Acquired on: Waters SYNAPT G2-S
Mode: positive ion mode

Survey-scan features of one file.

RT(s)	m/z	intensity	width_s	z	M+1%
463	293.208	3.7e2	11	-	-
463	506.316	3.6e2	10	-	-
463	249.183	3.5e2	5	-	-
464	732.546	4.7e2	6	-	-
465	334.235	8.5e2	10	-	-
465	242.285	5.2e2	4	-	-
466	823.315	3.6e3	3	-	-
466	839.289	3.1e3	3	1	46
466	339.253	4.6e2	5	-	-
467	818.357	1.8e3	5	-	-
467	279.232	6.4e2	9	-	-
470	337.274	4.0e3	4	-	-
470	200.201	8.1e2	6	-	-
470	641.346	4.5e2	4	-	-
470	329.208	3.0e2	12	-	-
471	184.073	3.0e3	3	-	-
471	976.490	3.3e2	10	-	-
473	526.292	3.0e3	4	-	-
473	321.204	3.7e2	9	-	-
474	480.343	1.6e3	3	-	-
474	517.339	8.8e2	3	-	-
474	255.280	5.4e2	3	-	-
474	194.118	4.1e2	8	-	-
474	440.360	3.0e2	5	-	-
475	790.589	4.7e2	6	1	57
475	376.356	4.3e2	5	-	-
475	561.283	3.2e2	15	1	35
476	337.273	4.2e3	4	1	22
476	306.279	7.1e2	6	-	-
476	193.160	3.1e2	9	-	-
476	397.162	3.0e2	35	-	-
477	104.107	3.2e3	4	-	-
477	184.074	3.0e3	6	-	-
477	289.154	1.5e3	5	-	-
477	314.283	1.1e3	5	-	-
479	241.217	3.7e2	4	-	-
479	263.200	3.0e2	14	-	-
480	374.341	4.6e2	6	-	-
481	413.267	9.8e2	7	-	-
481	334.214	3.2e2	10	-	-
482	212.237	1.7e3	5	-	-
482	119.086	5.2e2	4	-	-
483	468.344	2.4e3	7	1	18
483	413.137	4.8e2	11	-	-
483	301.216	3.6e2	4	-	-
483	314.277	3.4e2	9	-	-
484	296.295	3.5e3	6	-	-
484	322.271	5.4e2	9	-	-
486	480.347	8.1e2	7	-	-
486	105.034	6.7e2	7	-	-
486	317.208	6.1e2	9	-	-
486	357.171	4.9e2	24	-	-
486	278.219	4.2e2	13	-	-
487	381.109	2.4e3	5	1	15
487	314.341	1.6e3	3	-	-
487	163.075	1.2e3	6	-	-
487	812.444	5.5e2	18	-	-
487	388.342	3.7e2	3	-	-
487	327.196	3.3e2	8	-	-
488	561.229	1.5e3	4	-	-
488	577.205	1.4e3	5	-	-
488	335.219	1.4e3	8	-	-
488	777.549	5.1e2	8	-	-
488	556.273	4.0e2	3	-	-
489	269.209	1.1e3	3	-	-
489	565.351	8.6e2	3	-	-
489	572.436	7.7e2	3	-	-
489	496.358	5.2e2	4	-	-
489	351.193	5.0e2	9	-	-
490	299.161	4.1e3	3	-	-
490	283.263	2.8e3	4	1	24
490	429.283	1.6e3	8	1	21
490	820.561	1.3e3	6	1	48
490	313.274	9.9e2	5	-	-
490	313.235	7.4e2	4	-	-
490	864.583	5.8e2	5	1	34
490	445.262	5.4e2	9	1	38
490	385.254	3.7e2	4	-	-
490	263.237	3.0e2	5	-	-
491	688.483	7.3e3	8	1	35
491	395.206	5.8e3	3	-	-
491	732.509	4.7e3	6	1	36
491	484.253	2.9e3	3	-	-
491	776.535	2.6e3	7	1	43
491	286.311	2.6e3	3	1	22
491	451.326	1.8e3	4	1	16
491	429.281	1.5e3	8	1	23
491	467.227	1.3e3	5	-	-
491	225.111	9.0e2	5	-	-
491	580.292	6.4e2	5	-	-
491	864.595	3.4e2	8	-	-
491	737.466	3.4e2	5	-	-
491	797.465	3.2e2	3	-	-
491	506.317	3.1e2	16	-	-
491	240.232	3.0e2	10	-	-
492	227.201	6.5e3	8	1	15
492	473.308	4.7e3	5	1	21
492	489.282	2.2e3	4	1	29
492	336.130	1.9e3	3	-	-
492	149.024	1.8e3	3	-	-
